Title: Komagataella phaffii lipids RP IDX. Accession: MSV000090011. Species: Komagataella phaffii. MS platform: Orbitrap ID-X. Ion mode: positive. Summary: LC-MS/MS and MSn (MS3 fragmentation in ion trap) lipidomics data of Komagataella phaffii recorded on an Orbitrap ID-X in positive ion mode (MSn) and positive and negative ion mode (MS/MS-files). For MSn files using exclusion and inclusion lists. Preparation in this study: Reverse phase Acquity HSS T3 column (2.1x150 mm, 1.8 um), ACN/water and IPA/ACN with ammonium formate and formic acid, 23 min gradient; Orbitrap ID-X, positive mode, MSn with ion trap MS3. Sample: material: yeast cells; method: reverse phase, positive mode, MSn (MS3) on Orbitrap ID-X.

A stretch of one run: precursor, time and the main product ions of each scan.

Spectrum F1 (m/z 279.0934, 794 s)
mass/charge:
56.9760; 69.0901; 80.8820; 109.0130; 116.8650; 135.1481; 148.9800; 167.0140; 177.8100; 179.0300; 195.1131; 200.9890; 219.0791; 220.9681; 223.0930; 233.1750; 251.0090
rel. int.:
63; 84; 194; 121; 48; 146; 843; 384; 89; 99; 189; 63; 916; 80; 915; 158; 999

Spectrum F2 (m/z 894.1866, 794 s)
mass/charge:
128.9581; 221.0320; 224.9601; 226.9840; 230.1850; 232.1800; 280.9230; 284.8690; 298.9840; 355.0061; 362.7870; 371.0121; 414.8501; 444.9560; 475.0250; 563.1070; 594.8610; 608.9031; 668.9620; 696.7180; 771.2620; 894.1830
rel. int.:
205; 231; 237; 352; 547; 223; 447; 497; 344; 999; 203; 208; 256; 269; 478; 500; 193; 354; 262; 262; 365; 342

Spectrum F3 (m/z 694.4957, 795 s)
mass/charge:
175.0490; 267.0630; 283.1611; 355.0811; 408.0321; 422.8391; 424.4040; 432.7810; 435.3330; 439.1591; 495.3210; 495.7520; 500.2730; 551.2500; 551.7250; 552.9050; 606.9320; 607.3541; 607.7630; 608.4650; 663.4490; 663.9910
rel. int.:
28; 45; 22; 93; 79; 22; 34; 34; 25; 44; 658; 21; 41; 543; 106; 40; 90; 292; 126; 87; 999; 209

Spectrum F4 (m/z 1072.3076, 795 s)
mass/charge:
147.1032; 147.1108; 149.0446; 167.0552; 221.0840; 223.0636; 225.0426; 239.0951; 268.9781; 281.0509; 283.0297; 285.0095; 299.0616; 303.0205; 324.9866; 341.0181; 342.9975; 344.9759; 355.0699; 359.0285; 415.0368; 429.0890
rel. int.:
52; 80; 173; 188; 50; 113; 266; 60; 69; 151; 49; 999; 570; 49; 48; 109; 61; 85; 771; 880; 43; 53

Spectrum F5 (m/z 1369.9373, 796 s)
mass/charge:
439.4371; 495.2021; 551.3760; 551.7390; 552.1240; 607.4761; 608.3640; 663.4970; 664.4501; 707.6350; 708.5441; 709.0600; 709.4710
rel. int.:
28; 87; 345; 35; 22; 603; 59; 999; 88; 195; 511; 34; 32

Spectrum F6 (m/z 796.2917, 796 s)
mass/charge:
148.9790; 223.0130; 224.9281; 226.9890; 299.0331; 321.2030; 341.0361; 344.9420; 355.0980; 358.8291; 359.2060; 371.1081; 386.8730; 429.1320; 430.1741; 445.1320; 447.1360; 475.1490; 592.7160; 648.5591; 683.2260; 778.3021
rel. int.:
72; 47; 77; 73; 67; 26; 243; 40; 313; 143; 121; 73; 35; 999; 131; 27; 39; 40; 53; 27; 34; 28

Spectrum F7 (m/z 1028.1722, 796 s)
mass/charge:
224.9680; 295.3290; 355.0100; 401.2820; 415.3680; 419.0640; 475.1710; 519.0211; 535.1130; 536.9651; 548.9980; 594.9400; 612.5190; 682.9060; 697.1090; 728.7530; 770.8010; 817.0190; 817.6260; 905.1450; 922.5940; 994.0040
rel. int.:
370; 304; 166; 224; 300; 237; 240; 146; 425; 145; 279; 220; 231; 524; 436; 140; 167; 466; 157; 999; 320; 148

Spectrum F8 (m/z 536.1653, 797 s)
mass/charge:
85.0961; 113.0010; 149.1710; 200.9960; 209.1510; 226.0460; 280.9911; 298.9900; 300.2030; 326.6850; 344.7640; 345.0850; 382.4590; 387.7530; 415.1160; 502.9570; 503.2930; 519.0070; 519.4191; 520.0361
rel. int.:
48; 58; 53; 59; 128; 48; 999; 306; 90; 69; 44; 149; 117; 52; 278; 221; 180; 344; 85; 80

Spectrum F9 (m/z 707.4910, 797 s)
mass/charge:
90.9960; 114.1280; 439.0271; 440.0291; 446.2810; 494.9211; 495.2271; 510.2330; 550.6251; 551.4171; 552.3101; 553.6951; 607.3080; 608.4030; 616.0080; 663.4790; 664.2870; 664.6611; 705.5041
rel. int.:
21; 26; 56; 37; 22; 88; 457; 33; 27; 316; 27; 37; 487; 208; 27; 999; 76; 127; 62

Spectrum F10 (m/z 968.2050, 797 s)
mass/charge:
148.8990; 220.9600; 222.9660; 282.8430; 284.9460; 298.6830; 298.9960; 299.3360; 354.7401; 355.0430; 358.9420; 371.0910; 415.0061; 418.3230; 488.9561; 493.0211; 503.1760; 534.7120; 548.9001; 562.9950; 622.9970; 697.0040
rel. int.:
136; 134; 363; 89; 489; 146; 264; 123; 114; 999; 201; 598; 348; 102; 146; 169; 98; 145; 123; 218; 110; 97

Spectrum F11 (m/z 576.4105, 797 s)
mass/charge:
89.0281; 104.8930; 133.0320; 177.0841; 191.1960; 195.1950; 233.1311; 277.1030; 278.1540; 306.0130; 347.7050; 359.0751; 395.0130; 397.4400; 405.9280; 447.0090; 447.4190; 447.8600; 466.7850; 559.1420; 559.4481; 559.8591
rel. int.:
288; 61; 514; 271; 122; 108; 257; 420; 77; 72; 106; 142; 118; 70; 84; 102; 476; 61; 109; 97; 999; 249

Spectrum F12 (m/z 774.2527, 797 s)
mass/charge:
86.1111; 88.9690; 183.9780; 221.2470; 223.0060; 298.8700; 340.8181; 344.7320; 355.0680; 358.8290; 400.9130; 418.8321; 429.0410; 460.9010; 477.8410; 488.9010; 503.0370; 519.2620; 592.9790; 603.2410; 758.0740; 763.2790
rel. int.:
132; 109; 128; 84; 120; 157; 195; 84; 999; 343; 122; 97; 570; 82; 98; 126; 194; 80; 92; 119; 121; 112

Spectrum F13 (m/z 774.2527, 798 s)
mass/charge:
248.8871; 267.0750; 268.9550; 281.0180; 341.0750; 355.0580; 371.0110; 371.4060; 415.0230; 429.0420; 445.1451; 489.1020; 503.1040; 519.0551; 519.5970; 577.0400; 593.1120; 638.1180; 650.7001; 651.2970; 667.2530; 757.4980
rel. int.:
63; 117; 61; 311; 438; 139; 193; 87; 123; 772; 103; 71; 386; 999; 117; 267; 513; 70; 79; 117; 200; 102

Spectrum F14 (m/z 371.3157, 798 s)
mass/charge:
70.9770; 91.0340; 101.0080; 111.0741; 129.1040; 133.0430; 146.9850; 148.9420; 176.8460; 177.1540; 199.2211; 213.0341; 218.8950; 220.0640; 227.0040; 231.1360; 255.0070; 259.1380; 267.9320; 303.0500; 326.9571; 355.0821
rel. int.:
73; 60; 183; 864; 999; 31; 661; 24; 24; 45; 63; 41; 35; 21; 41; 22; 30; 78; 28; 31; 38; 51

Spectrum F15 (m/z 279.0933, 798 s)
mass/charge:
96.8670; 148.9480; 164.8930; 167.1760; 177.2150; 178.9631; 191.2270; 195.0851; 200.8940; 201.2070; 205.1790; 219.1251; 220.0000; 223.0470; 251.0180
rel. int.:
53; 653; 81; 217; 71; 88; 122; 434; 148; 150; 157; 618; 85; 999; 662

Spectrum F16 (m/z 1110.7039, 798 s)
mass/charge:
191.0060; 216.9380; 226.9950; 282.9991; 294.8550; 300.9480; 362.7850; 430.4180; 444.9700; 464.9140; 512.8340; 566.9190; 634.7440; 688.6360; 689.7601; 702.9030; 795.0800; 839.8460; 948.6990; 949.0100
rel. int.:
168; 197; 590; 999; 510; 224; 261; 148; 953; 111; 241; 564; 86; 742; 229; 357; 281; 388; 433; 740

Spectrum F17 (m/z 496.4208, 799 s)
mass/charge:
89.1010; 133.0350; 140.9820; 176.9121; 197.2280; 204.0780; 269.1141; 271.0000; 271.3100; 283.1330; 285.3530; 292.9020; 295.2411; 302.1611; 343.2420; 375.2670; 390.9640; 435.3550; 458.8981; 479.1000
rel. int.:
427; 371; 39; 97; 58; 52; 167; 233; 178; 999; 46; 52; 39; 53; 58; 47; 68; 43; 183; 45

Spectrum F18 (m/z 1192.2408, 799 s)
mass/charge:
149.0240; 221.0800; 238.9590; 299.1050; 460.8920; 534.9280; 596.0250; 609.8411; 668.9040; 670.0101; 715.8820; 730.0020; 744.1011; 758.0920; 803.8521; 817.0950; 818.1080; 892.0070; 966.1880; 978.6470; 980.1190; 1068.1000
rel. int.:
648; 988; 405; 419; 263; 535; 313; 274; 693; 612; 420; 425; 518; 368; 661; 381; 393; 634; 296; 322; 999; 279

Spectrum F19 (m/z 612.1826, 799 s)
mass/charge:
149.0410; 221.1040; 222.1171; 223.1091; 239.0081; 281.0580; 283.0370; 285.0210; 285.9651; 287.0081; 299.0860; 300.0550; 301.0270; 355.0950; 356.0630; 357.0920; 373.0810; 402.9680; 417.0091; 420.9370; 491.1010; 579.1760
rel. int.:
57; 165; 57; 93; 64; 69; 68; 93; 34; 81; 85; 37; 81; 545; 378; 999; 44; 70; 87; 33; 49; 47

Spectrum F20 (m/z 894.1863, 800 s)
mass/charge:
121.0921; 149.1240; 230.2011; 269.0440; 281.0821; 284.9570; 298.9320; 340.9401; 355.0270; 356.2240; 371.0420; 392.7610; 400.9631; 460.9601; 474.8860; 549.2141; 563.1940; 592.4970; 594.7661; 612.8091; 682.9850; 876.6241
rel. int.:
102; 133; 155; 231; 206; 156; 172; 152; 999; 87; 448; 142; 137; 214; 93; 255; 91; 88; 193; 175; 140; 119

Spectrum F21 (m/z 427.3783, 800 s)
mass/charge:
71.0560; 90.9570; 100.9980; 107.9580; 111.0440; 119.1420; 128.9890; 138.9720; 140.0291; 185.0310; 201.0350; 203.1411; 212.0290; 268.9810; 301.0311; 350.2470; 355.2971; 386.1020; 410.2590
rel. int.:
463; 186; 163; 91; 447; 109; 239; 206; 100; 691; 104; 999; 174; 226; 190; 122; 305; 318; 230

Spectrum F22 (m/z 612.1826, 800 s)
mass/charge:
91.0571; 149.0445; 167.0551; 221.0840; 223.0811; 239.0945; 240.0953; 241.0916; 281.0508; 285.0092; 286.0096; 287.0067; 299.0614; 300.0620; 301.0590; 346.9739; 355.0696; 356.0703; 357.0677; 402.9826; 417.0345; 420.9928
rel. int.:
420; 161; 236; 225; 87; 416; 123; 172; 69; 541; 220; 393; 361; 145; 267; 99; 667; 393; 999; 84; 107; 209

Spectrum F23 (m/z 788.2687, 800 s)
mass/charge:
105.0571; 124.9820; 133.0800; 147.1400; 184.0740; 185.1511; 222.9480; 226.9481; 285.0180; 298.9660; 355.1130; 355.8170; 358.8040; 359.2100; 362.8140; 368.9890; 371.0420; 373.0890; 379.8501; 429.1730; 447.7961; 603.4740
rel. int.:
70; 70; 49; 47; 999; 64; 47; 74; 85; 130; 227; 60; 108; 100; 64; 175; 110; 45; 56; 55; 60; 140

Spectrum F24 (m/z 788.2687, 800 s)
mass/charge:
264.9520; 269.0350; 280.9191; 295.1370; 324.9661; 340.9020; 355.0150; 369.0100; 371.1000; 428.9870; 442.9560; 445.0661; 459.0780; 517.0801; 603.5891; 604.1600; 651.8000; 711.0970; 719.7020; 720.6141; 770.6620; 771.4530
rel. int.:
106; 109; 175; 94; 112; 249; 444; 220; 359; 152; 211; 213; 530; 130; 999; 119; 224; 285; 131; 147; 99; 770

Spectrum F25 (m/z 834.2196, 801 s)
mass/charge:
148.9630; 166.9750; 221.0611; 225.0720; 239.0350; 281.0830; 299.0870; 345.0720; 355.0110; 400.9180; 414.9431; 418.9171; 460.8710; 475.0170; 488.9850; 489.3160; 534.9921; 548.9431; 609.0461; 623.0500; 711.0751; 799.2420
rel. int.:
412; 79; 563; 136; 229; 91; 100; 73; 159; 242; 142; 126; 317; 150; 92; 72; 999; 184; 165; 335; 314; 128

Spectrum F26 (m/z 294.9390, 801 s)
mass/charge:
68.9810; 88.9450; 91.0190; 112.8970; 158.9030; 171.0810; 182.9320; 204.0800; 221.2820; 221.9930; 226.7510; 227.0740; 254.2160
rel. int.:
26; 26; 999; 26; 841; 230; 28; 36; 22; 24; 34; 28; 31

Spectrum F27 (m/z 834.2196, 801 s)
mass/charge:
149.0447; 167.0551; 221.0840; 239.0946; 295.1033; 299.0613; 355.0698; 415.0365; 418.9945; 460.9516; 475.0036; 489.0552; 534.9700; 549.0217; 552.9792; 608.9893; 623.0405; 637.0937; 697.0579; 711.1113; 727.1405; 799.1821
rel. int.:
78; 229; 323; 872; 108; 242; 268; 243; 174; 115; 194; 327; 587; 409; 86; 268; 999; 162; 129; 819; 84; 274

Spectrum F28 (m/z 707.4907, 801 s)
mass/charge:
88.9631; 495.3000; 496.7791; 551.2830; 551.6240; 552.1360; 556.9740; 607.3850; 608.2960; 608.6530; 610.2520; 621.8080; 663.4031; 663.9460; 664.3051; 664.7610; 689.5440
rel. int.:
46; 367; 57; 508; 137; 23; 41; 296; 144; 105; 26; 31; 999; 55; 164; 87; 28

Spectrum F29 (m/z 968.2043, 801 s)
mass/charge:
223.0280; 225.0030; 281.1811; 285.3011; 299.1040; 300.0280; 355.0691; 355.9530; 360.0230; 370.9080; 371.9971; 400.9221; 415.0831; 418.9740; 446.0820; 489.0710; 490.0521; 493.1880; 549.0590; 550.0230; 562.8790; 564.1011
rel. int.:
268; 120; 417; 114; 195; 136; 999; 406; 139; 227; 191; 212; 229; 167; 122; 166; 236; 115; 181; 139; 155; 245

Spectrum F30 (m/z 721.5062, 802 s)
mass/charge:
298.3121; 385.9240; 421.3340; 423.2100; 445.1310; 460.2921; 494.7320; 502.3800; 537.1100; 548.3750; 585.5941; 597.6680; 606.5781; 606.9880; 623.7160; 626.2650; 658.3541; 675.5250; 677.3510; 686.7210; 703.7270; 704.4070
rel. int.:
32; 34; 32; 32; 43; 137; 56; 30; 43; 44; 64; 33; 999; 33; 57; 47; 65; 35; 67; 43; 53; 100
